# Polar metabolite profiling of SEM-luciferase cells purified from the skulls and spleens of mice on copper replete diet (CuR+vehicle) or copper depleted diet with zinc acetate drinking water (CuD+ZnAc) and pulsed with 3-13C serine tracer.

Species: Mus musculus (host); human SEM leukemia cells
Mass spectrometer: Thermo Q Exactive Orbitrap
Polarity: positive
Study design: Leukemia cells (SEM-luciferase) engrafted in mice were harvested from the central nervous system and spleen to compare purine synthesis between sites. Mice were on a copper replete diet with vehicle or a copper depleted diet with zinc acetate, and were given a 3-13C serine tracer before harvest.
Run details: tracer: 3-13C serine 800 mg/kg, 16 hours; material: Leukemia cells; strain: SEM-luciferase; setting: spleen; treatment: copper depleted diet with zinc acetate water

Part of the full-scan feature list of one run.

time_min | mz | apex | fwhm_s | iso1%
6.78 | 302.232 | 4.0e5 | 83 | -
6.78 | 289.984 | 1.8e5 | 32 | -
6.78 | 577.380 | 1.8e5 | 55 | -
6.78 | 276.062 | 1.7e5 | 40 | -
6.78 | 658.475 | 1.5e5 | 35 | -
6.78 | 151.029 | 1.2e5 | 12 | -
6.78 | 105.073 | 1.1e5 | 13 | -
6.78 | 191.163 | 1.1e5 | 23 | -
6.78 | 129.102 | 1.1e5 | 14 | -
6.80 | 112.086 | 7.4e5 | 5 | -
6.80 | 73.076 | 6.3e5 | 5 | -
6.80 | 97.076 | 3.1e5 | 6 | -
6.80 | 709.931 | 2.3e5 | 29 | -
6.80 | 156.149 | 2.1e5 | 75 | -
6.80 | 101.107 | 1.9e5 | 37 | -
6.80 | 144.138 | 1.2e5 | 15 | -
6.80 | 106.086 | 1.1e5 | 28 | -
6.80 | 126.066 | 1.1e5 | 32 | -
6.82 | 98.071 | 6.4e5 | 7 | -
6.82 | 85.076 | 5.9e5 | 3 | -
6.82 | 687.949 | 5.7e5 | 28 | 30
6.82 | 204.085 | 4.3e5 | 27 | -
6.82 | 184.180 | 4.3e5 | 89 | -
6.82 | 505.005 | 2.7e5 | 27 | -
6.82 | 329.952 | 2.3e5 | 25 | -
6.82 | 130.122 | 1.3e5 | 22 | -
6.82 | 188.127 | 1.3e5 | 17 | -
6.82 | 403.063 | 1.3e5 | 30 | -
6.82 | 228.119 | 1.2e5 | 33 | -
6.82 | 95.060 | 1.2e5 | 10 | -
6.82 | 343.131 | 1.1e5 | 10 | -
6.82 | 131.085 | 1.1e5 | 9 | -
6.84 | 75.055 | 4.4e5 | 78 | -
6.84 | 235.098 | 2.5e5 | 30 | -
6.84 | 289.037 | 2.2e5 | 27 | -
6.84 | 609.974 | 1.4e5 | 9 | -
6.84 | 158.080 | 1.2e5 | 28 | -
6.84 | 140.070 | 9.7e4 | 13 | -
6.86 | 482.025 | 1.4e5 | 14 | -
6.86 | 582.978 | 1.3e5 | 9 | -
6.86 | 335.959 | 1.2e5 | 15 | -
6.86 | 178.158 | 1.2e5 | 42 | -
6.88 | 224.974 | 2.9e5 | 12 | -
6.88 | 365.088 | 2.0e5 | 59 | -
6.88 | 140.985 | 1.6e5 | 28 | -
6.88 | 768.558 | 1.2e5 | 22 | -
6.89 | 291.002 | 7.3e5 | 28 | -
6.89 | 810.101 | 6.1e5 | 18 | 42
6.89 | 173.020 | 4.3e5 | 17 | -
6.89 | 334.019 | 3.7e5 | 25 | -
6.89 | 298.991 | 3.6e5 | 27 | -
6.89 | 285.004 | 2.9e5 | 17 | -
6.89 | 211.017 | 2.7e5 | 24 | -
6.89 | 292.997 | 2.3e5 | 27 | -
6.89 | 351.030 | 2.0e5 | 29 | -
6.89 | 237.191 | 1.8e5 | 75 | -
6.89 | 222.109 | 1.7e5 | 46 | -
6.89 | 538.027 | 1.7e5 | 10 | -
6.89 | 156.080 | 1.6e5 | 66 | -
6.89 | 484.026 | 1.6e5 | 22 | -
6.89 | 362.952 | 1.6e5 | 16 | -
6.89 | 147.091 | 1.4e5 | 22 | -
6.89 | 158.117 | 1.3e5 | 43 | -
6.89 | 196.060 | 1.2e5 | 13 | -
6.89 | 148.981 | 1.2e5 | 13 | -
6.89 | 173.200 | 1.1e5 | 7 | -
6.91 | 304.990 | 3.3e5 | 17 | -
6.91 | 212.210 | 3.2e5 | 96 | -
6.91 | 138.091 | 2.9e5 | 88 | -
6.91 | 98.984 | 2.5e5 | 27 | -
6.91 | 140.010 | 2.0e5 | 22 | -
6.91 | 845.410 | 1.6e5 | 13 | -
6.91 | 321.995 | 1.3e5 | 10 | -
6.91 | 519.226 | 1.3e5 | 12 | -
6.91 | 229.953 | 1.2e5 | 9 | -
6.91 | 796.510 | 1.1e5 | 9 | -
6.91 | 305.099 | 1.1e5 | 9 | -
6.93 | 291.012 | 2.2e5 | 25 | -
6.93 | 184.132 | 1.1e5 | 10 | -
6.95 | 438.075 | 2.7e5 | 13 | -
6.95 | 796.589 | 1.6e5 | 18 | -
6.95 | 224.125 | 1.1e5 | 15 | -
6.97 | 300.983 | 3.2e5 | 17 | -
6.97 | 192.057 | 1.7e5 | 17 | -
6.97 | 366.957 | 1.4e5 | 17 | -
6.99 | 249.055 | 3.0e5 | 22 | -
6.99 | 192.059 | 2.3e5 | 16 | -
6.99 | 266.165 | 1.2e5 | 9 | -
7.01 | 181.008 | 7.6e5 | 23 | -
7.01 | 122.071 | 6.8e5 | 6 | -
7.01 | 137.082 | 6.5e5 | 6 | -
7.01 | 140.081 | 6.1e5 | 7 | -
7.01 | 125.070 | 5.6e5 | 8 | -
7.01 | 151.096 | 5.3e5 | 6 | -
7.01 | 113.070 | 3.1e5 | 6 | -
7.01 | 126.066 | 3.1e5 | 7 | -
7.01 | 166.097 | 3.0e5 | 13 | -
7.01 | 167.081 | 2.4e5 | 53 | -
7.01 | 115.086 | 2.3e5 | 7 | -
7.01 | 165.113 | 2.3e5 | 14 | -
7.01 | 207.122 | 2.2e5 | 12 | -
7.01 | 168.076 | 2.1e5 | 9 | -
7.01 | 231.045 | 2.1e5 | 22 | -
7.01 | 169.169 | 2.0e5 | 92 | -
7.01 | 125.082 | 1.7e5 | 60 | -
7.01 | 126.054 | 1.3e5 | 24 | -
7.01 | 234.144 | 1.2e5 | 32 | -
7.01 | 190.034 | 1.2e5 | 6 | -
7.01 | 202.034 | 1.1e5 | 6 | -
7.01 | 129.102 | 1.0e5 | 8 | -
7.03 | 271.035 | 3.7e5 | 30 | -
7.03 | 406.110 | 3.5e5 | 32 | -
7.05 | 384.130 | 1.8e5 | 14 | -
7.05 | 71.939 | 1.8e5 | 73 | -
7.05 | 324.276 | 1.2e5 | 10 | -
7.05 | 196.981 | 1.2e5 | 15 | -
7.05 | 752.527 | 1.0e5 | 7 | -
7.07 | 247.072 | 3.1e5 | 22 | -
7.07 | 150.127 | 1.5e5 | 24 | -
7.07 | 370.312 | 1.3e5 | 17 | -
7.07 | 314.983 | 1.3e5 | 8 | -
7.07 | 432.362 | 1.1e5 | 10 | -
7.07 | 200.183 | 1.1e5 | 15 | -
7.07 | 114.066 | 1.1e5 | 15 | -
7.09 | 386.143 | 1.8e5 | 60 | -
7.13 | 296.994 | 7.5e5 | 27 | -
7.13 | 300.990 | 2.1e5 | 25 | -
7.13 | 342.087 | 1.1e5 | 7 | -
7.13 | 538.026 | 1.0e5 | 5 | -
7.13 | 258.162 | 9.6e4 | 14 | -
7.14 | 327.972 | 5.5e5 | 15 | -
7.14 | 329.969 | 2.8e5 | 13 | -
7.14 | 426.346 | 2.7e5 | 85 | -
7.14 | 708.482 | 2.3e5 | 70 | 46
7.14 | 290.259 | 2.3e5 | 83 | -
7.14 | 145.169 | 2.1e5 | 96 | -
7.14 | 312.982 | 1.8e5 | 28 | -
7.14 | 334.027 | 1.7e5 | 12 | -
7.14 | 370.149 | 1.7e5 | 78 | -
7.14 | 256.169 | 1.6e5 | 61 | -
7.14 | 432.255 | 1.5e5 | 6 | -
7.14 | 299.150 | 1.5e5 | 7 | -
7.14 | 294.044 | 1.3e5 | 12 | -
7.14 | 420.296 | 1.2e5 | 10 | -
7.16 | 428.359 | 5.7e5 | 88 | -
7.16 | 334.965 | 5.5e5 | 12 | -
7.16 | 332.968 | 5.4e5 | 12 | -
7.16 | 354.067 | 4.1e5 | 24 | -
7.16 | 236.085 | 3.9e5 | 36 | -
7.16 | 336.963 | 3.6e5 | 8 | -
7.16 | 235.078 | 2.9e5 | 32 | -
7.16 | 343.279 | 1.6e5 | 68 | -
7.16 | 158.117 | 1.4e5 | 16 | -
7.16 | 135.080 | 1.0e5 | 15 | -
7.18 | 332.061 | 2.4e5 | 24 | -
7.18 | 214.226 | 1.5e5 | 35 | -
7.18 | 356.263 | 1.2e5 | 13 | -
7.18 | 157.133 | 1.0e5 | 13 | -
7.20 | 326.975 | 2.9e5 | 13 | -
7.20 | 227.180 | 2.8e5 | 89 | -
7.20 | 328.970 | 1.8e5 | 7 | -
7.20 | 309.029 | 1.8e5 | 27 | -
7.20 | 330.250 | 1.0e5 | 6 | -
7.22 | 217.079 | 7.4e5 | 32 | -
7.22 | 160.060 | 6.1e5 | 36 | -
7.22 | 262.121 | 3.9e5 | 28 | -
7.22 | 118.090 | 1.1e5 | 18 | -
7.24 | 209.152 | 2.6e5 | 93 | -
7.24 | 97.076 | 2.0e5 | 18 | -
7.24 | 253.141 | 1.3e5 | 6 | -
7.24 | 188.127 | 1.3e5 | 9 | -
7.24 | 115.086 | 1.2e5 | 8 | -
7.24 | 247.134 | 1.2e5 | 10 | -
7.26 | 189.086 | 6.1e5 | 21 | -
7.26 | 117.113 | 4.0e5 | 20 | -
7.26 | 146.080 | 2.0e5 | 30 | -
7.26 | 160.180 | 1.3e5 | 15 | -
7.28 | 367.075 | 6.4e5 | 57 | -
7.28 | 148.096 | 5.9e5 | 22 | -
7.28 | 443.279 | 3.1e5 | 55 | -
7.28 | 229.114 | 2.7e5 | 30 | -
7.28 | 216.193 | 1.6e5 | 65 | -
7.28 | 221.000 | 1.6e5 | 12 | -
7.28 | 71.938 | 1.4e5 | 76 | -
7.28 | 260.068 | 1.2e5 | 5 | -
7.30 | 401.192 | 2.5e5 | 21 | -
7.30 | 80.947 | 2.5e5 | 21 | -
7.30 | 89.107 | 1.7e5 | 22 | -
7.30 | 267.188 | 1.6e5 | 26 | -
7.30 | 245.995 | 1.5e5 | 10 | -
7.30 | 198.112 | 1.3e5 | 12 | -
7.30 | 180.086 | 1.2e5 | 7 | -
7.32 | 396.373 | 4.8e5 | 16 | -
7.32 | 189.984 | 2.1e5 | 20 | -
7.32 | 219.992 | 1.8e5 | 21 | -
7.32 | 144.157 | 1.5e5 | 58 | -
7.32 | 245.107 | 1.5e5 | 7 | -
7.32 | 650.434 | 1.4e5 | 23 | -
7.34 | 301.041 | 7.6e5 | 16 | -
7.34 | 234.072 | 6.8e5 | 25 | -
7.34 | 190.034 | 5.5e5 | 21 | -
7.34 | 166.070 | 4.9e5 | 14 | -
7.34 | 239.134 | 4.2e5 | 40 | -
7.34 | 303.057 | 3.6e5 | 10 | -
7.34 | 405.078 | 3.3e5 | 14 | -
7.34 | 191.065 | 2.9e5 | 29 | -
7.34 | 401.047 | 2.6e5 | 12 | -
7.34 | 194.084 | 2.4e5 | 22 | -
7.34 | 433.069 | 2.3e5 | 21 | -
7.34 | 387.070 | 2.3e5 | 17 | -
7.34 | 250.045 | 2.2e5 | 22 | -
7.34 | 301.020 | 2.1e5 | 10 | -
7.34 | 242.059 | 1.9e5 | 8 | -
7.34 | 216.083 | 1.7e5 | 16 | -
7.34 | 370.312 | 1.4e5 | 8 | -
7.34 | 128.143 | 1.3e5 | 43 | -
7.34 | 190.070 | 1.3e5 | 8 | -
7.36 | 319.050 | 8.0e5 | 14 | -
7.36 | 397.052 | 7.6e5 | 15 | -
7.36 | 191.102 | 6.1e5 | 18 | -
7.36 | 225.068 | 5.4e5 | 24 | -
7.36 | 273.050 | 5.2e5 | 12 | -
7.36 | 276.186 | 5.0e5 | 37 | -
7.36 | 220.078 | 4.4e5 | 26 | -
7.36 | 202.034 | 4.3e5 | 13 | -
7.36 | 357.065 | 4.3e5 | 18 | -
7.36 | 177.086 | 3.8e5 | 20 | -
7.36 | 344.986 | 3.3e5 | 17 | -
7.36 | 237.103 | 3.1e5 | 9 | -
7.36 | 327.066 | 2.7e5 | 12 | -
7.36 | 277.093 | 2.7e5 | 10 | -
7.36 | 246.063 | 2.7e5 | 14 | -
7.36 | 207.074 | 2.5e5 | 14 | -
7.36 | 248.107 | 2.4e5 | 13 | -
7.36 | 227.099 | 2.3e5 | 24 | -
7.36 | 403.063 | 1.9e5 | 23 | -
7.36 | 269.203 | 1.9e5 | 37 | -
7.36 | 280.092 | 1.9e5 | 28 | -
7.36 | 171.039 | 1.4e5 | 9 | -
7.36 | 126.054 | 1.2e5 | 9 | -
7.36 | 123.080 | 1.2e5 | 24 | -
7.38 | 323.050 | 6.5e5 | 13 | -
7.38 | 156.028 | 6.2e5 | 18 | -
7.38 | 115.038 | 5.9e5 | 14 | -
7.38 | 202.070 | 5.5e5 | 18 | -
7.38 | 250.982 | 3.2e5 | 26 | -
7.38 | 375.179 | 2.8e5 | 17 | -
7.38 | 195.060 | 2.3e5 | 23 | -
7.38 | 383.380 | 2.0e5 | 8 | -
7.38 | 165.017 | 1.8e5 | 15 | -
7.38 | 172.060 | 1.8e5 | 13 | -
7.38 | 248.011 | 1.8e5 | 8 | -
7.38 | 188.091 | 1.4e5 | 18 | -
7.38 | 183.995 | 1.4e5 | 11 | -
7.38 | 204.096 | 1.2e5 | 13 | -
7.39 | 143.033 | 6.1e5 | 15 | -
7.39 | 342.989 | 4.8e5 | 28 | -
7.39 | 257.070 | 4.5e5 | 32 | -
7.39 | 345.029 | 3.8e5 | 13 | -
7.39 | 314.072 | 3.8e5 | 13 | -
7.39 | 208.043 | 3.7e5 | 21 | -
7.39 | 227.052 | 2.8e5 | 20 | -
7.39 | 152.047 | 2.6e5 | 84 | -
7.39 | 116.143 | 2.2e5 | 29 | -
7.39 | 162.075 | 1.6e5 | 67 | -
7.39 | 329.034 | 1.4e5 | 8 | -
7.39 | 244.148 | 1.4e5 | 39 | -
7.41 | 293.075 | 7.8e5 | 18 | -
7.41 | 289.992 | 1.6e5 | 11 | -
7.41 | 346.983 | 1.5e5 | 9 | -
7.41 | 112.050 | 1.3e5 | 7 | -
7.43 | 347.081 | 1.6e5 | 54 | -
7.45 | 261.053 | 6.8e5 | 23 | -
7.45 | 306.252 | 2.6e5 | 187 | -
7.45 | 733.962 | 2.0e5 | 14 | -
7.47 | 274.084 | 7.5e5 | 17 | -
7.47 | 243.043 | 5.4e5 | 20 | -
7.47 | 875.042 | 5.4e5 | 14 | -
7.47 | 289.045 | 4.8e5 | 21 | -
7.47 | 141.018 | 3.8e5 | 17 | -
7.47 | 286.103 | 3.3e5 | 16 | -
7.47 | 221.062 | 2.7e5 | 11 | -
7.47 | 215.053 | 2.6e5 | 14 | -
7.47 | 363.016 | 2.5e5 | 16 | -
7.47 | 340.992 | 2.3e5 | 21 | -
7.47 | 418.939 | 1.9e5 | 11 | -
7.47 | 159.076 | 1.6e5 | 10 | -
7.47 | 577.379 | 1.3e5 | 10 | -
7.49 | 73.076 | 7.6e5 | 9 | -
7.49 | 342.086 | 7.2e5 | 23 | -
7.49 | 375.073 | 5.5e5 | 30 | -
7.49 | 129.018 | 3.8e5 | 14 | -
7.49 | 164.055 | 3.6e5 | 15 | -
7.49 | 111.007 | 3.2e5 | 18 | -
7.49 | 233.061 | 3.1e5 | 17 | -
7.49 | 708.040 | 2.3e5 | 9 | -
7.49 | 331.032 | 2.3e5 | 8 | -
7.49 | 297.123 | 2.2e5 | 60 | -
7.49 | 283.069 | 2.2e5 | 11 | -
7.49 | 185.044 | 2.2e5 | 10 | -
7.49 | 201.086 | 2.1e5 | 14 | -
7.49 | 113.023 | 2.0e5 | 15 | -
7.49 | 370.115 | 1.8e5 | 10 | -
7.49 | 238.087 | 1.4e5 | 13 | -
7.51 | 413.983 | 7.0e5 | 18 | -
7.51 | 112.086 | 6.7e5 | 8 | -
7.51 | 289.031 | 5.4e5 | 22 | -
7.51 | 296.086 | 4.1e5 | 8 | -
7.51 | 206.064 | 3.9e5 | 9 | -
7.51 | 144.028 | 2.8e5 | 20 | -
7.51 | 158.096 | 2.7e5 | 96 | -
7.51 | 141.065 | 2.7e5 | 30 | -
7.51 | 721.983 | 2.6e5 | 17 | -
7.51 | 167.033 | 2.1e5 | 16 | -
7.51 | 621.406 | 1.9e5 | 10 | -
7.51 | 196.060 | 1.6e5 | 16 | -
7.51 | 178.070 | 1.6e5 | 10 | -
7.51 | 468.360 | 1.5e5 | 9 | -
7.51 | 183.028 | 1.3e5 | 10 | -
7.53 | 874.044 | 6.2e5 | 11 | -
7.53 | 719.986 | 4.8e5 | 29 | -
7.53 | 872.047 | 4.8e5 | 8 | -
7.53 | 555.021 | 4.3e5 | 17 | -
7.53 | 78.785 | 3.0e5 | 18 | -
7.53 | 298.028 | 2.0e5 | 8 | -
7.53 | 665.430 | 1.7e5 | 11 | -
7.53 | 79.894 | 1.5e5 | 11 | -
7.55 | 556.020 | 5.9e5 | 15 | -
7.55 | 339.032 | 5.7e5 | 15 | -
7.55 | 873.047 | 4.3e5 | 14 | -
7.55 | 603.030 | 4.2e5 | 19 | -
7.55 | 402.110 | 2.6e5 | 8 | -
7.55 | 166.026 | 2.6e5 | 19 | -
7.55 | 118.122 | 2.3e5 | 29 | -
7.55 | 449.022 | 1.8e5 | 10 | -
7.55 | 128.034 | 1.7e5 | 16 | -
7.57 | 178.122 | 7.2e5 | 22 | -
7.57 | 443.105 | 4.4e5 | 18 | -
7.57 | 86.096 | 3.7e5 | 11 | -
7.57 | 97.076 | 2.1e5 | 9 | -
7.57 | 746.572 | 1.7e5 | 8 | -
7.59 | 440.035 | 7.1e5 | 11 | -
7.59 | 310.101 | 6.2e5 | 11 | -
7.59 | 193.158 | 3.4e5 | 101 | -
7.59 | 230.042 | 3.0e5 | 21 | -
7.59 | 197.044 | 2.7e5 | 22 | -
7.59 | 337.036 | 2.4e5 | 16 | -
7.60 | 290.124 | 7.7e5 | 15 | -
7.60 | 550.028 | 6.8e5 | 15 | -
7.60 | 551.027 | 6.3e5 | 18 | -
7.60 | 717.989 | 5.4e5 | 30 | -
7.60 | 447.025 | 4.4e5 | 15 | -
7.60 | 723.019 | 4.3e5 | 16 | -
7.60 | 656.035 | 4.2e5 | 8 | -
7.60 | 194.065 | 3.9e5 | 17 | -
7.60 | 604.030 | 3.8e5 | 7 | -
7.60 | 876.042 | 3.6e5 | 9 | -
7.60 | 310.298 | 3.5e5 | 20 | -
7.60 | 128.143 | 2.9e5 | 10 | -
7.60 | 170.117 | 2.7e5 | 86 | -
7.60 | 168.065 | 2.3e5 | 16 | -
7.62 | 203.065 | 8.0e5 | 16 | -
7.62 | 660.028 | 7.9e5 | 18 | -
7.62 | 79.229 | 7.2e5 | 19 | -
7.62 | 458.096 | 6.2e5 | 14 | -
7.62 | 86.060 | 5.9e5 | 16 | -
7.62 | 79.451 | 5.8e5 | 21 | -
7.62 | 445.028 | 5.8e5 | 5 | -
7.62 | 79.007 | 5.6e5 | 21 | -
7.62 | 79.227 | 5.5e5 | 21 | -
7.62 | 609.021 | 5.4e5 | 16 | -
7.62 | 505.017 | 4.5e5 | 18 | -
7.62 | 164.084 | 4.5e5 | 17 | -
7.62 | 314.096 | 4.4e5 | 21 | -
7.62 | 79.449 | 4.4e5 | 21 | -
7.62 | 79.005 | 4.3e5 | 21 | -
7.62 | 200.164 | 3.8e5 | 119 | -
7.62 | 156.079 | 3.2e5 | 14 | -
7.62 | 79.671 | 3.1e5 | 19 | -
7.62 | 870.050 | 3.1e5 | 9 | -
7.62 | 114.115 | 2.9e5 | 37 | -
7.62 | 78.784 | 2.9e5 | 16 | -
7.62 | 713.996 | 2.6e5 | 29 | -
7.64 | 658.032 | 7.7e5 | 18 | -
7.64 | 336.312 | 7.5e5 | 31 | -
7.64 | 662.025 | 6.3e5 | 14 | -
7.64 | 84.044 | 5.3e5 | 14 | -
7.64 | 397.023 | 4.7e5 | 17 | -
7.64 | 103.058 | 4.6e5 | 14 | -
7.64 | 240.095 | 4.5e5 | 15 | -
7.64 | 410.051 | 4.0e5 | 14 | -
7.64 | 199.059 | 2.7e5 | 13 | -
7.64 | 664.022 | 2.2e5 | 18 | -
7.66 | 86.096 | 7.0e5 | 7 | -
7.66 | 107.065 | 6.5e5 | 11 | -
7.66 | 715.992 | 4.3e5 | 31 | -
7.66 | 523.165 | 3.9e5 | 11 | -
7.66 | 452.018 | 3.6e5 | 17 | -
7.66 | 202.179 | 3.4e5 | 29 | -
7.66 | 164.029 | 3.0e5 | 8 | -
